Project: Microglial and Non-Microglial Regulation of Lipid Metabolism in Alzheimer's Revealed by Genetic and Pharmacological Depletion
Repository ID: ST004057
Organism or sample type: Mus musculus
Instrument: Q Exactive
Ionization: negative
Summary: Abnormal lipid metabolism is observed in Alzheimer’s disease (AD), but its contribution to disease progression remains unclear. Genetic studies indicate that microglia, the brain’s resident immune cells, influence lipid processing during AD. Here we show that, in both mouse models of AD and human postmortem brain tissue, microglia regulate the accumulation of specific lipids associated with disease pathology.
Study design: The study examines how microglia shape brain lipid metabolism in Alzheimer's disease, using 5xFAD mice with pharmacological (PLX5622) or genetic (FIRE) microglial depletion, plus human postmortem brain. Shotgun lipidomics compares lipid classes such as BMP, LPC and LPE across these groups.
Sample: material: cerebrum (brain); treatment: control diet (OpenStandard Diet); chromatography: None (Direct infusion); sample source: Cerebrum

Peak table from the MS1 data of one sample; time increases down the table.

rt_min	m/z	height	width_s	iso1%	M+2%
3.75	595.914	2.8e4	8	-	-
3.75	922.918	2.7e4	6	-	-
3.75	957.129	2.7e4	10	-	-
3.75	861.891	2.3e4	5	-	-
3.75	734.939	2.0e4	3	-	-
3.76	842.930	1.5e5	5	-	-
3.76	738.500	1.2e5	5	-	-
3.76	681.441	1.1e5	8	-	-
3.76	560.453	1.1e5	7	-	-
3.76	725.490	1.0e5	12	-	-
3.76	641.946	1.0e5	6	-	-
3.76	660.447	9.8e4	7	-	-
3.76	743.439	9.5e4	8	-	-
3.76	658.948	9.2e4	6	-	-
3.76	737.994	7.9e4	6	-	-
3.76	750.542	7.6e4	5	-	-
3.76	736.986	7.4e4	7	-	-
3.76	767.540	7.4e4	5	-	-
3.76	817.578	7.3e4	9	-	-
3.76	760.985	7.0e4	5	-	-
3.76	567.949	6.8e4	5	-	-
3.76	703.299	6.3e4	9	42	-
3.76	713.492	5.6e4	9	-	-
3.76	591.476	4.9e4	4	-	-
3.76	968.942	4.2e4	13	-	-
3.76	689.394	4.2e4	8	-	-
3.76	644.385	4.2e4	8	-	-
3.76	581.513	4.1e4	4	-	-
3.76	576.446	4.1e4	8	-	-
3.76	761.899	3.7e4	8	-	-
3.76	934.940	3.6e4	5	-	-
3.76	564.278	3.3e4	6	-	-
3.76	802.406	2.9e4	6	-	-
3.76	786.563	2.8e4	8	-	-
3.76	911.889	2.7e4	4	-	-
3.76	807.932	2.6e4	8	-	-
3.76	818.839	2.6e4	6	-	-
3.76	622.956	2.5e4	6	-	-
3.76	578.912	2.3e4	8	-	-
3.78	708.943	8.9e4	4	-	-
3.78	780.518	7.5e4	10	-	-
3.78	623.571	3.6e4	10	-	-
3.78	569.309	3.6e4	7	-	-
3.78	645.911	2.6e4	8	-	-
3.80	575.955	5.5e4	3	-	-
3.80	834.581	5.2e4	3	-	-
3.82	759.938	1.6e5	8	-	-
3.82	632.328	1.6e5	3	33	-
3.82	746.511	1.4e5	2	-	-
3.82	748.986	1.4e5	3	141	-
3.82	724.484	1.4e5	2	105	-
3.82	833.516	1.3e5	8	-	-
3.82	758.932	1.3e5	2	-	-
3.82	878.602	1.3e5	4	55	-
3.82	688.391	1.3e5	2	-	-
3.82	735.477	1.3e5	8	85	-
3.82	762.506	1.2e5	2	62	-
3.82	878.495	1.2e5	8	55	-
3.82	904.617	1.2e5	4	-	-
3.82	721.336	1.1e5	3	43	-
3.82	747.477	1.1e5	3	99	-
3.82	727.508	1.1e5	3	86	-
3.82	942.925	1.1e5	3	-	-
3.82	693.444	1.1e5	8	-	-
3.82	723.495	1.0e5	3	27	-
3.82	841.929	1.0e5	3	-	-
3.82	948.839	9.8e4	3	-	-
3.82	723.477	9.3e4	3	78	-
3.82	760.485	9.3e4	6	104	-
3.82	906.632	9.2e4	8	-	-
3.82	814.559	8.8e4	8	-	-
3.82	943.539	8.8e4	3	58	-
3.82	676.442	8.8e4	4	-	-
3.82	808.512	8.6e4	5	-	-
3.82	991.915	8.5e4	8	-	-
3.82	801.403	8.3e4	2	-	-
3.82	824.934	8.2e4	3	-	-
3.82	804.516	8.2e4	8	38	-
3.82	772.484	7.9e4	8	98	-
3.82	725.994	7.7e4	3	115	-
3.82	862.605	7.6e4	16	-	-
3.82	726.542	7.5e4	3	-	-
3.82	732.480	7.5e4	3	45	75
3.82	874.929	7.5e4	9	-	-
3.82	820.511	7.4e4	8	-	-
3.82	598.360	7.4e4	2	-	-
3.82	773.531	7.3e4	3	-	-
3.82	808.548	7.2e4	3	51	-
3.82	882.848	6.8e4	3	-	-
3.82	564.535	6.5e4	3	-	-
3.82	860.590	6.5e4	10	-	-
3.82	699.495	6.4e4	3	-	-
3.82	866.502	6.3e4	8	-	-
3.82	759.465	6.1e4	9	-	-
3.82	974.919	6.0e4	3	-	-
3.82	674.943	5.9e4	4	-	-
3.82	917.487	5.8e4	3	53	-
3.82	924.925	5.8e4	18	-	-
3.82	859.427	5.6e4	10	-	-
3.82	717.939	5.6e4	8	-	-
3.82	784.485	5.5e4	3	61	-
3.82	842.588	5.5e4	8	-	-
3.82	713.994	5.3e4	9	-	-
3.82	909.928	5.3e4	5	-	-
3.82	913.529	5.2e4	4	-	-
3.82	613.301	5.1e4	9	-	-
3.82	678.464	5.0e4	9	-	-
3.82	553.279	4.8e4	2	-	-
3.82	614.464	4.8e4	3	-	-
3.82	973.549	4.7e4	3	-	-
3.82	759.977	4.6e4	7	-	-
3.82	599.320	4.5e4	7	-	-
3.82	907.925	4.4e4	9	-	-
3.82	876.933	4.3e4	8	-	-
3.82	970.937	4.0e4	8	-	-
3.82	564.343	4.0e4	7	-	-
3.82	750.481	4.0e4	13	-	-
3.82	712.484	3.9e4	13	-	-
3.82	729.455	3.8e4	9	-	-
3.82	550.519	3.8e4	4	-	-
3.82	776.507	3.8e4	4	-	-
3.82	850.549	3.4e4	4	-	-
3.82	704.406	3.4e4	9	-	-
3.82	789.477	3.3e4	7	-	-
3.82	639.461	3.3e4	2	-	-
3.82	722.468	3.2e4	14	-	-
3.82	892.617	3.2e4	4	-	-
3.82	943.426	3.1e4	4	-	-
3.82	678.906	3.1e4	3	-	-
3.82	806.931	2.8e4	8	-	-
3.82	852.573	2.7e4	6	-	-
3.82	758.496	2.6e4	9	-	-
3.82	842.432	2.6e4	4	-	-
3.82	855.500	2.6e4	9	-	-
3.82	992.417	2.6e4	4	-	-
3.82	613.953	2.6e4	4	-	-
3.82	878.893	2.5e4	4	-	-
3.82	617.330	2.5e4	5	-	-
3.82	883.924	2.5e4	3	-	-
3.82	758.532	2.4e4	7	-	-
3.82	586.323	2.3e4	4	-	-
3.82	668.962	2.3e4	8	-	-
3.82	785.553	2.3e4	4	-	-
3.88	742.938	1.6e5	3	-	-
3.88	857.466	1.4e5	3	44	-
3.88	675.941	1.4e5	5	39	-
3.88	892.929	1.4e5	5	14	-
3.88	744.481	1.4e5	3	38	-
3.88	747.516	1.4e5	3	-	-
3.88	760.511	1.4e5	3	38	37
3.88	775.934	1.4e5	5	-	-
3.88	725.937	1.3e5	5	44	-
3.88	792.935	1.3e5	4	-	-
3.88	992.922	1.2e5	3	-	-
3.88	832.513	1.2e5	3	55	-
3.88	576.952	1.2e5	3	-	-
3.88	709.942	1.2e5	4	-	-
3.88	673.480	1.2e5	3	37	-
3.88	882.527	1.1e5	3	-	-
3.88	848.542	1.1e5	3	-	-
3.88	625.942	1.1e5	5	-	-
3.88	826.939	1.1e5	3	-	-
3.88	766.537	1.1e5	3	44	-
3.88	926.931	1.0e5	3	-	-
3.88	673.394	1.0e5	3	33	-
3.88	825.931	1.0e5	3	-	-
3.88	701.511	9.6e4	2	45	-
3.88	756.381	9.4e4	3	-	-
3.88	827.456	9.4e4	4	46	-
3.88	982.841	9.3e4	3	-	-
3.88	708.436	9.1e4	3	53	-
3.88	842.931	8.4e4	3	-	-
3.88	759.939	8.3e4	4	53	-
3.88	958.920	8.2e4	5	-	-
3.88	824.544	8.1e4	3	48	-
3.88	875.927	8.1e4	5	-	-
3.88	626.950	8.0e4	2	-	-
3.88	558.954	7.9e4	5	-	-
3.88	908.923	7.6e4	4	-	-
3.88	808.930	7.4e4	5	69	-
3.88	608.951	7.4e4	5	-	-
3.88	758.934	6.9e4	3	-	-
3.88	690.943	6.9e4	5	-	-
3.88	641.947	6.7e4	3	-	-
3.88	737.492	6.6e4	3	77	-
3.88	591.950	6.5e4	3	-	-
3.88	590.950	6.5e4	3	-	-
3.88	691.944	6.3e4	3	-	-
3.88	925.924	6.3e4	3	-	-
3.88	632.328	6.2e4	3	28	-
3.88	746.511	6.2e4	3	-	-
3.88	774.543	6.2e4	3	-	-
3.88	916.850	6.2e4	4	-	-
3.88	771.393	6.2e4	4	40	-
3.88	658.948	6.1e4	3	-	-
3.88	720.858	6.1e4	3	-	-
3.88	560.453	6.1e4	3	-	-
3.88	724.485	6.1e4	2	75	-
3.88	865.501	6.1e4	3	-	-
3.88	593.449	6.0e4	3	-	-
3.88	816.575	5.9e4	3	-	-
3.88	741.383	5.8e4	2	-	-
3.88	580.962	5.7e4	3	-	-
3.88	878.496	5.7e4	3	51	-
3.88	624.953	5.5e4	3	-	-
3.88	741.941	5.5e4	3	-	-
3.88	791.938	5.4e4	3	-	-
3.88	909.548	5.3e4	3	-	-
3.88	832.548	5.3e4	3	49	-
3.88	743.440	5.2e4	3	-	-
3.88	643.382	5.1e4	3	-	-
3.88	904.617	5.0e4	3	-	-
3.88	750.498	5.0e4	3	98	-
3.88	610.450	4.9e4	5	-	-
3.88	688.390	4.8e4	5	-	-
3.88	761.994	4.7e4	3	-	-
3.88	972.833	4.7e4	3	-	-
3.88	735.477	4.6e4	3	87	-
3.88	584.950	4.6e4	3	-	-
3.88	790.937	4.6e4	3	-	-
3.88	860.940	4.6e4	3	-	-
3.88	841.932	4.5e4	3	-	-
3.88	891.924	4.5e4	3	-	-
3.88	750.543	4.4e4	2	-	-
3.88	565.438	4.4e4	3	-	-
3.88	748.987	4.4e4	3	111	-
3.88	752.848	4.3e4	3	-	-
3.88	760.486	4.1e4	3	90	-
3.88	703.403	4.0e4	3	-	-
3.88	824.935	3.9e4	3	-	-
3.88	948.839	3.9e4	5	-	-
3.88	991.916	3.8e4	3	-	-
3.88	975.920	3.8e4	4	-	-
3.88	747.979	3.8e4	4	-	-
3.88	724.942	3.8e4	3	-	-
3.88	808.548	3.7e4	3	-	-
3.88	806.496	3.7e4	3	-	-
3.88	723.495	3.7e4	3	-	-
3.88	820.512	3.7e4	2	-	-
3.88	776.435	3.7e4	5	-	-
3.88	726.439	3.6e4	3	-	-
3.88	598.359	3.5e4	3	-	-
3.88	891.642	3.5e4	4	-	-
3.88	626.444	3.5e4	3	-	-
3.88	804.517	3.4e4	2	-	-
3.88	943.539	3.3e4	3	-	-
3.88	856.929	3.2e4	3	-	-
3.88	650.402	3.2e4	4	-	-
3.88	587.319	3.1e4	3	-	-
3.88	710.445	3.1e4	3	-	-
3.88	650.942	2.9e4	4	-	-
3.88	772.485	2.9e4	3	92	-
3.88	769.501	2.8e4	3	54	-
3.88	723.477	2.8e4	3	102	-
3.88	721.336	2.8e4	3	-	-
3.88	890.929	2.6e4	3	-	-
3.88	835.584	2.5e4	3	-	-
3.88	924.927	2.5e4	3	-	-
3.88	770.951	2.4e4	3	-	-
3.88	566.953	2.4e4	3	-	-
3.88	801.403	2.3e4	4	-	-
3.88	764.523	2.3e4	3	-	-
3.88	684.943	2.2e4	3	-	-
3.88	843.432	2.2e4	3	-	-
3.89	615.163	2.0e4	3	-	-
3.92	609.948	1.6e5	2	-	-
3.92	619.414	1.6e5	2	65	-
3.92	659.945	1.2e5	2	-	-
3.92	576.952	1.1e5	2	-	-
3.92	708.436	6.4e4	2	-	-
3.92	756.380	5.8e4	2	-	-
3.92	626.949	5.7e4	2	-	-
3.92	593.448	5.0e4	2	-	-
3.95	882.848	3.8e4	2	-	-
3.95	742.386	3.1e4	4	-	-
3.95	553.279	2.4e4	2	-	-
3.96	558.954	1.6e5	2	-	-
3.96	808.930	1.5e5	2	-	-
3.96	824.543	1.5e5	2	-	-
3.96	575.945	1.4e5	2	-	-
3.96	908.923	1.4e5	2	27	-
3.96	925.923	1.4e5	2	-	-
3.96	749.491	1.3e5	2	58	-
3.96	591.950	1.2e5	2	-	-
3.96	580.962	1.1e5	2	-	-
3.96	853.844	1.1e5	2	-	-
3.96	984.824	1.1e5	2	-	-
3.96	863.562	1.1e5	3	-	-
3.96	991.916	1.1e5	3	-	-
3.96	746.511	1.1e5	2	-	-
3.96	745.483	1.1e5	2	-	-
3.96	593.448	1.1e5	2	-	-
3.96	693.444	1.0e5	2	-	-
3.96	624.952	9.9e4	2	-	-
3.96	878.495	9.9e4	2	65	-
3.96	739.002	9.6e4	2	-	-
3.96	610.450	9.4e4	2	-	-
3.96	942.925	9.3e4	2	-	-
3.96	791.937	9.0e4	2	-	-
3.96	736.986	8.9e4	2	140	-
3.96	565.437	8.4e4	2	-	-
3.96	941.919	8.4e4	3	-	-
3.96	776.434	8.0e4	2	-	-
3.96	891.927	7.9e4	2	-	-
3.96	860.939	7.8e4	2	-	-
3.96	660.447	7.8e4	2	-	-
3.96	773.491	7.6e4	2	-	-
3.96	972.832	7.5e4	2	-	-
3.96	560.453	7.4e4	2	-	-
3.96	663.422	7.1e4	2	-	-
3.96	567.949	7.1e4	2	-	-
3.96	743.439	6.6e4	2	-	-
3.96	787.853	6.6e4	2	-	-
3.96	741.941	6.5e4	2	-	-
3.96	886.604	6.4e4	3	-	-
3.96	861.547	6.3e4	3	-	-
3.96	936.936	6.3e4	2	-	-
3.96	702.514	6.2e4	2	-	-
3.96	726.438	6.0e4	2	128	-
3.96	703.300	6.0e4	2	-	-
3.96	919.836	5.9e4	2	-	-
3.96	809.515	5.8e4	2	-	-
3.96	843.432	5.7e4	2	-	-
3.96	826.433	5.5e4	2	-	-
3.96	640.947	5.4e4	2	-	-
3.96	924.926	5.3e4	2	-	-
3.96	684.540	5.3e4	2	-	-
3.96	956.922	5.2e4	2	-	-
3.96	960.933	5.2e4	2	-	-
3.96	598.360	4.9e4	2	-	-
3.96	801.403	4.9e4	3	-	-
3.96	784.484	4.8e4	2	-	-
3.96	917.486	4.6e4	2	45	-
3.96	718.465	4.6e4	2	-	-
3.96	577.454	4.5e4	2	-	-
3.96	770.951	4.3e4	2	-	-
3.96	574.956	4.2e4	2	-	-
3.96	759.978	3.8e4	2	-	-
3.96	678.463	3.7e4	3	-	-
3.96	868.948	3.6e4	2	-	-
3.96	656.942	3.6e4	2	-	-
3.96	564.279	3.4e4	2	-	-
3.96	623.466	3.4e4	2	-	-
3.96	728.904	3.3e4	2	-	-
3.96	677.447	2.9e4	2	-	-
3.96	913.528	2.8e4	3	-	-
3.96	944.543	2.8e4	3	-	-
3.96	800.932	2.5e4	3	-	-
3.96	643.947	2.5e4	2	-	-
3.96	859.471	2.3e4	3	-	-
3.96	620.959	2.2e4	3	-	-
3.96	685.516	2.1e4	2	-	-
3.96	672.879	2.0e4	3	-	-
3.99	750.498	1.3e5	2	-	-
3.99	804.515	7.8e4	2	-	-
